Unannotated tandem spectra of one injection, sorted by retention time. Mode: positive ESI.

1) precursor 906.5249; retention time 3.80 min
strong (>30%): 462.2661 463.2695
medium (5-30%): 319.2397 337.2493 338.2540 464.2673 480.2757 481.2826 498.2875
weak (<5%): 126.0210 208.0632 227.1431 482.2820 499.2881

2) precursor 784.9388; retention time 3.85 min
strong (>30%): 462.2649 463.2701 480.2760 538.2781 539.2844
medium (5-30%): 337.2478 338.2519 413.2632 464.2646 481.2814 482.2769 498.2900 499.2853 502.2556 516.2939 520.2706 521.2721 540.2806
weak (<5%): 126.0243 319.2314 395.2545 414.2729 484.2463 500.2829 503.2498 522.2739 538.1578 541.2872

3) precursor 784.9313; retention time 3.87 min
strong (>30%): 462.2654 463.2676 480.2767 538.2792 539.2856
medium (5-30%): 337.2483 395.2514 413.2673 464.2622 481.2744 482.2728 498.2822 499.2937 502.2542 503.2629 516.2795 516.2998 520.2664 521.2697 540.2828
weak (<5%): 227.1365 319.2362 338.2537 414.2611 481.2143 484.2526 500.2749 522.2772

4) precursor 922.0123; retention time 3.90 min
strong (>30%): 922.0140
medium (5-30%): 294.1612 462.2680 463.2618 480.2788
weak (<5%): 129.1023 184.0677 189.1375 201.1052 229.1535 255.1833 258.0013 295.2347 337.2463 337.9433 338.2459 464.2699 480.2258 481.2760 498.2749 520.2740 536.2444 565.9704 566.9805 677.9648 789.9993

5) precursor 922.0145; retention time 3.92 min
strong (>30%): 922.0131
medium (5-30%): 337.2551 462.2614 463.2664 480.2827
weak (<5%): 159.0877 208.0668 229.1179 294.1574 319.2361 320.1040 320.2447 338.2572 405.2323 462.1877 464.2722 465.2647 481.2716 486.1031 498.2916 499.1783 516.3210 545.9647 596.3809 677.9749 789.9543 790.0188 919.9543

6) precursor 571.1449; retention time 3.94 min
strong (>30%): 395.1118
medium (5-30%): 184.0740 201.0187 395.0283 396.1141 397.1058 516.1843
weak (<5%): 104.1109 187.1504 202.0237 209.1269 283.0468 299.0571 327.0582 337.0690 343.1843 377.0976 394.9777 395.2204 517.1577 517.1887 534.2094 552.2059 571.1492

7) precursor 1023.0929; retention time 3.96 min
strong (>30%): 462.2655 480.2789 498.2859 516.2999
medium (5-30%): 337.2440 463.2671 464.2670 481.2802 482.2879 499.2910 500.2914 517.2961 1013.5887
weak (<5%): 319.2414 331.2212 338.2555 462.1794 483.2896 501.2978 507.2808 518.2781 1014.4993 1014.5681 1014.6082 1015.5982

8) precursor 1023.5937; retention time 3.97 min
strong (>30%): 462.2622 480.2765 498.2871 499.2899 516.2988
medium (5-30%): 337.2622 463.2665 464.2448 464.2773 481.2815 482.2832 500.2853 517.3010 1013.5867 1014.5981
weak (<5%): 331.2177 463.1851 478.2753 480.1373 483.2783 499.2022 500.2220 501.2749 507.2437 516.1357 516.1963 518.3051 1015.5672

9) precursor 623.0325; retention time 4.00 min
strong (>30%): 477.9896 540.0057 558.0155 623.0314
medium (5-30%): 125.9937 289.9411 291.9395 331.9523 351.9611 393.9695 413.9765 415.9701 455.9849 457.9806 475.9929 478.9870 541.0107
weak (<5%): 290.9261 311.9486 353.9538 373.9619 395.9600 559.0184

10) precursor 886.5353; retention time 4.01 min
strong (>30%): 462.2638 463.2703
medium (5-30%): 319.2403 337.2509 338.2545 464.2639 480.2802 481.2826 498.2892
weak (<5%): 227.1516 352.1621 465.2699 498.2381 499.2916 516.3033

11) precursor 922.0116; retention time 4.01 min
strong (>30%): 462.2660 463.2678 922.0128
medium (5-30%): 337.2537 338.2541 464.2657 480.2772 481.2802 498.2868
weak (<5%): 126.0239 161.1308 208.0567 209.1379 213.1652 227.1557 319.1767 319.2451 352.1563 354.1604 406.2090 462.1811 465.2616 499.2718 516.3030 555.1631 565.9642 677.9695 790.0055

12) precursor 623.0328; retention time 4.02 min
strong (>30%): 477.9891 540.0052 558.0178 623.0317
medium (5-30%): 287.9476 289.9446 331.9540 333.9500 351.9570 353.9536 373.9598 393.9704 413.9773 415.9705 455.9888 457.9813 475.9925 478.9880 541.0078
weak (<5%): 204.9736 267.9428 269.9367 290.9299 291.9406 329.9589 349.9629 395.9680 559.0239

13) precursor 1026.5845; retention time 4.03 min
strong (>30%): 462.2657 480.2758
medium (5-30%): 337.2508 463.2686 498.2863 516.2978
weak (<5%): 319.2413 481.2812 499.2916

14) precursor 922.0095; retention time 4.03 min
strong (>30%): 462.2661 463.2704
medium (5-30%): 319.2414 337.2513 338.2576 464.2676 480.2767 481.2823 498.2861 922.0119
weak (<5%): 126.0227 208.0657 227.1425 465.2675 499.2881 516.3002

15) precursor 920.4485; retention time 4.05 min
strong (>30%): 462.2656
medium (5-30%): 319.2418 337.2513 338.2540 463.2708 464.2672 480.2767 481.2823 498.2860
weak (<5%): 126.0215 208.0608 227.1429

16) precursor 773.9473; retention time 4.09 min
strong (>30%): 462.2653 463.2685 480.2760
medium (5-30%): 337.2506 464.2661 481.2794 498.2868 499.2898 516.2964
weak (<5%): 319.2410 338.2539 482.2779 500.2888 517.3012

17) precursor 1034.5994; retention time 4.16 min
strong (>30%): 462.2658 463.2690 480.2763 498.2872
medium (5-30%): 337.2513 464.2672 481.2797 482.2776 499.2903 516.2982
weak (<5%): 319.2403 338.2537 465.2702 500.2874 517.3002 1031.5925 1032.5977

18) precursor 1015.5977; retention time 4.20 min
strong (>30%): 462.2655 463.2691 464.2799 480.2761
medium (5-30%): 337.2502 465.2841 466.2810 481.2774 482.2899 498.2854 499.2912 516.2955 522.2852
weak (<5%): 126.0239 319.2430 338.2554 339.2586 483.2922 500.2927 517.3064

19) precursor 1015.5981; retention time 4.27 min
strong (>30%): 462.2654 464.2807 465.2846 480.2758
medium (5-30%): 337.2505 463.2693 466.2809 481.2806 482.2919 483.2947 498.2881 499.2919 500.3022 516.2965 522.2866
weak (<5%): 319.2406 338.2528 339.2599 486.2701 501.3024 504.2714 517.3060 523.2868 1015.6024

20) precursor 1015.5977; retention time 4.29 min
strong (>30%): 462.2660 464.2806 465.2848
medium (5-30%): 337.2504 463.2699 466.2821 480.2773 481.2816 482.2911 483.2920 498.2889 500.3023 516.2985 522.2864
weak (<5%): 126.0217 338.2557 339.2671 499.2876 501.3053 504.2748 523.2880

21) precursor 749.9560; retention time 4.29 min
strong (>30%): 464.2812 465.2841
medium (5-30%): 466.2827 482.2935 483.2968 500.3025
weak (<5%): 339.2651 501.3056

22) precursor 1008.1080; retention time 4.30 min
strong (>30%): 464.2811 465.2845 482.2933 500.3018 522.2844
medium (5-30%): 462.2670 466.2815 467.2834 480.2766 483.2940 484.2917 498.2884 501.3072 502.3021 503.3062 504.2787 516.2988 523.2871 999.6068 1000.6096
weak (<5%): 463.2654 468.2826 481.2807 485.2970 486.3076 499.2925 500.1809 1001.6054

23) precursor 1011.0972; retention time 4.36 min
strong (>30%): 464.2814 482.2920 500.3025 522.2845
medium (5-30%): 462.2661 465.2809 466.2835 480.2773 483.2961 498.2851 501.3071 502.3044 516.3007 523.2899 999.6028 1000.6134
weak (<5%): 463.2657 481.2771 484.2919 499.2910 504.2741 517.3032 524.2920 1001.6226

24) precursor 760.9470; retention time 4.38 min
strong (>30%): 464.2816 465.2871 522.2856
medium (5-30%): 339.2678 462.2650 466.2842 482.2929 483.2972 486.2643 500.3017 504.2770 523.2878 524.2780
weak (<5%): 126.0249 208.0615 337.2522 397.2708 463.2685 467.2796 480.2752 487.2616 498.2831 501.3052 502.3007 505.2844 506.2734

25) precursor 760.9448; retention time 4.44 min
strong (>30%): 464.2809 465.2837 522.2839
medium (5-30%): 397.2693 462.2697 466.2802 482.2920 486.2678 500.3036 504.2776 505.2727 523.2892
weak (<5%): 339.2612 463.2701 464.1617 467.2883 480.2719 483.2852 500.2242 501.3073 506.2744 524.2802

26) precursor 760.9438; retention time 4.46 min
strong (>30%): 464.2816 465.2844 522.2854
medium (5-30%): 339.2687 397.2686 462.2678 466.2785 482.2931 486.2616 500.3020 504.2741 505.2773 523.2900 524.2810
weak (<5%): 148.0049 340.2717 398.2770 463.2761 465.1860 480.2774 482.2371 483.2458 483.2937 498.2847 501.3050 504.2022

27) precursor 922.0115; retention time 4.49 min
strong (>30%): 922.0115
medium (5-30%): 464.2805 465.2835 482.2868
weak (<5%): 105.0752 184.0741 203.1808 216.1931 339.2540 371.2747 420.1858 421.2950 464.2196 465.2421 466.2806 476.3793 483.2953 500.2798 500.3105 501.2986 504.2798 505.2750 522.2194 522.2725 523.2910 677.9153 677.9814 789.9971

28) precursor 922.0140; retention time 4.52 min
strong (>30%): 464.2818 922.0155
medium (5-30%): 425.1230 465.2825 482.2914
weak (<5%): 171.1117 184.0527 199.0787 229.1614 288.1098 328.1563 339.2670 352.1392 354.2274 420.2112 426.1207 462.2688 464.2080 466.2529 466.2896 500.3003 501.3159 504.2737 522.2885 522.3406 523.2882 538.2623 789.9832

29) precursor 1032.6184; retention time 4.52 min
strong (>30%): 464.2804
medium (5-30%): 465.2854 466.2769 482.2921 483.2982 500.3030 501.3047
weak (<5%): 339.2649 462.2693 467.2842 480.2785 482.2109 484.3008 502.3104 522.2796 965.5045

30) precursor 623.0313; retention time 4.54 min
strong (>30%): 477.9890 540.0068 558.0158 623.0321
medium (5-30%): 289.9400 331.9544 351.9603 393.9691 413.9771 415.9729 455.9860 457.9836 475.9920 541.0110
weak (<5%): 125.9927 269.9367 290.9236 311.9500 329.9575 333.9468 353.9539 391.9751 395.9660 416.9614 478.9796 559.0158

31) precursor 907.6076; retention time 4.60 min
strong (>30%): 354.2770 372.2879 464.2811
medium (5-30%): 337.2510 355.2816 373.2945 390.2954 408.3104 465.2839 466.2794 482.2928 483.2931 500.3013
weak (<5%): 319.2427 338.2544 339.2738 356.2814 391.2998 409.3142 484.2941 501.3008

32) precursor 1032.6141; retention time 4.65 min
strong (>30%): 464.2810 465.2849 500.3018
medium (5-30%): 466.2821 482.2919 483.2986 501.3029
weak (<5%): 184.0744 339.2664 462.2693 480.2755 502.3065 516.3010 522.2866 534.3211 952.6673

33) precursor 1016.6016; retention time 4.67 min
strong (>30%): 462.2657 464.2807
medium (5-30%): 305.2465 323.2560 337.2519 463.2703 465.2833 466.2840 480.2757 481.2799 482.2912 483.2939 498.2875 500.3015 501.3043 522.2838
weak (<5%): 306.2518 339.2668 467.2842 484.3006 499.2864 502.3014 504.2769 516.2980

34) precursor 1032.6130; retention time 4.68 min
strong (>30%): 464.2805 465.2852 500.3032
medium (5-30%): 466.2826 482.2921 483.2950 501.3048
weak (<5%): 339.2692 462.2617 502.3045 516.3111 952.6543

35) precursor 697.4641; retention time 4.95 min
strong (>30%): 359.2170 361.2319
medium (5-30%): 360.2229 362.2362
weak (<5%): 319.2277 363.2199

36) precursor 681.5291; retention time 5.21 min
strong (>30%): 109.1005 305.2453
medium (5-30%): 95.0875 121.1015 127.1121 135.1159 149.1339 163.1444 177.1645 179.1419 184.0716 191.1432 193.1623 195.1400 197.1483 209.1558 223.1712 227.1674 269.2258 287.2333 288.2453 303.2297 306.2518 323.2600 345.2055
weak (<5%): 123.1189 171.1401 249.1844

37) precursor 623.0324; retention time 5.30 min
strong (>30%): 477.9894 540.0053 558.0155 623.0314
medium (5-30%): 289.9433 331.9538 351.9579 353.9504 393.9691 413.9773 415.9739 455.9898 457.9821 475.9910 478.9881 541.0101
weak (<5%): 125.9916 287.9460 290.9238 291.9396 329.9570 333.9504 352.9441 373.9586 395.9667 559.0223

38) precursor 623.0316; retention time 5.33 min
strong (>30%): 477.9885 540.0062 558.0184 623.0318
medium (5-30%): 287.9506 289.9435 331.9516 351.9611 353.9534 393.9717 413.9767 415.9718 455.9884 457.9839 475.9930 478.9929 541.0089
weak (<5%): 125.9926 269.9393 290.9257 291.9369 329.9568 333.9485 373.9639 395.9644 559.0212

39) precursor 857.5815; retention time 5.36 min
strong (>30%): 463.2852 464.2927 481.2949
medium (5-30%): 291.2347 301.2137 302.2191 305.2474 319.2245 320.2279 337.2365 338.2358 344.2817 365.3149 383.3299 401.3384 459.3362 465.2825 482.2972
weak (<5%): 184.0731 209.1543 223.1698 283.1986 291.1966 306.2553 367.1922 402.3461 468.3401 483.3000

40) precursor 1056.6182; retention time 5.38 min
strong (>30%): 441.3319 459.3427 539.3008
medium (5-30%): 401.3408 442.3352 454.3898 460.3467 463.2840 464.2893 481.2977 482.3014 483.2989 521.2899 540.3049 541.3046
weak (<5%): 383.3283 402.3390 423.3217 455.3928 461.3515 465.2875 477.3540 503.2846 522.2825 534.3454 538.2663 975.6508 976.6675

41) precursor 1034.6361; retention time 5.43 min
strong (>30%): 184.0732 463.2855 481.2957 518.3221
medium (5-30%): 185.0762 401.3387 464.2896 482.2996 519.3250
weak (<5%): 383.3308 402.3411 462.2668 465.2878 483.2997 499.3057 500.3106 517.3160 520.3284

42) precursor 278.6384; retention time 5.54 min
strong (>30%): 184.0746
medium (5-30%): 104.1063 112.9901 124.9987 130.9999 149.0112 163.0140 167.0213 180.9524 185.0768 190.9633 198.9687 216.9767 228.9774 240.0968 244.0268 254.9960 258.0414
weak (<5%): 121.1007 136.9279 154.9452 162.9468 169.0462 172.9502 210.9635 224.1081 246.9872 273.0023

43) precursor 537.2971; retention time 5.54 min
strong (>30%): 481.2295
medium (5-30%): 104.1073 146.9818 184.0731 335.2561 459.3380 482.2330
weak (<5%): 437.2009 441.3289 463.2874 464.2990 500.3153

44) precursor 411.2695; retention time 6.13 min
strong (>30%): 184.0714 411.2710
medium (5-30%): 270.2818 324.3219 371.2177 372.2082 378.3088 380.2715 393.2550 409.2626 409.2828 409.3271
weak (<5%): 114.0664 115.0572 132.0762 145.1011 174.1403 185.1310 252.2586 270.2447 292.3011 306.2735 325.3271 338.3034 365.3117 371.1292 377.2362 378.2645

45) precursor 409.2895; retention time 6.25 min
strong (>30%): 184.0738 380.3260 409.2852
medium (5-30%): 109.1022 124.9992 141.0668 185.0790 209.1156 240.2691 270.2759 294.1871 313.2242 377.2327 393.2583 406.2921 407.2885 407.3200 407.3557
weak (<5%): 113.0680 115.0461 128.1421 147.1156 192.1354 270.2393 309.2861 375.3233 394.2661 407.2330

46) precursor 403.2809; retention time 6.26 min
strong (>30%): 403.2796
medium (5-30%): 184.0748 361.2393 363.2502 401.2659
weak (<5%): 105.0684 107.0881 124.9970 149.1004 149.1363 164.0989 177.1026 185.0797 192.1457 193.1102 199.1538 218.1660 225.1669 228.9821 232.1705 326.2993 359.2133 359.2365 362.2388 370.3239 372.3150 374.2835 401.3224

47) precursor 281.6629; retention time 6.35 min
strong (>30%): 149.0229
medium (5-30%): 150.0278 184.0732 190.9641 228.9731
weak (<5%): 104.1074 136.9236 148.9810 151.0321 172.9460 181.0245 240.1004 246.9881

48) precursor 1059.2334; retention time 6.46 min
strong (>30%): 524.3681 546.3520
medium (5-30%): 104.1069 184.0701 487.2669 525.3745 526.3774 547.3560 1047.7351
weak (<5%): 506.3617 525.2680 536.3753 538.3915 548.3592 574.3615 688.4096 1048.7360 1049.7427

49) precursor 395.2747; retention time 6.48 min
strong (>30%): 184.0730 393.2564 395.2709
medium (5-30%): 109.0989 117.0703 125.0021 128.1455 184.0316 215.1622 362.3282 392.3472 393.1515 393.1961 393.3508
weak (<5%): 119.0867 128.1718 147.0938 183.1099 185.0773 254.2764 261.1884 293.2858 296.1540 320.2230 360.3026 361.2297 363.3152 366.2838

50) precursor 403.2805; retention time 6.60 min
strong (>30%): 184.0725 403.2793
weak (<5%): 105.0710 108.0931 109.1011 117.0679 119.0873 124.9790 125.0009 133.1032 137.0473 143.0870 163.1114 173.1241 177.1210 183.9878 185.0727 185.1243 194.1578 249.1066 251.1653 278.1812 334.2148 343.2062 369.2376 372.3282 374.2906 401.2401

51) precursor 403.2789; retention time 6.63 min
strong (>30%): 403.2783
medium (5-30%): 184.0707 323.3102
weak (<5%): 117.0722 119.0844 123.0779 125.0026 135.1183 145.1040 147.1142 157.1060 178.1038 185.0785 187.1140 231.0674 235.1447 240.0981 278.1762 290.2891 295.2975 296.1624 322.3026 334.2165 368.3108 369.3272 374.3157 401.2447 401.3501

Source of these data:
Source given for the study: animalia
Acquired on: maXis
Preparation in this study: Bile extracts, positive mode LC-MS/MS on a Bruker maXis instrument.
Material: bile
Method: positive mode LC-MS/MS, maXis
Title: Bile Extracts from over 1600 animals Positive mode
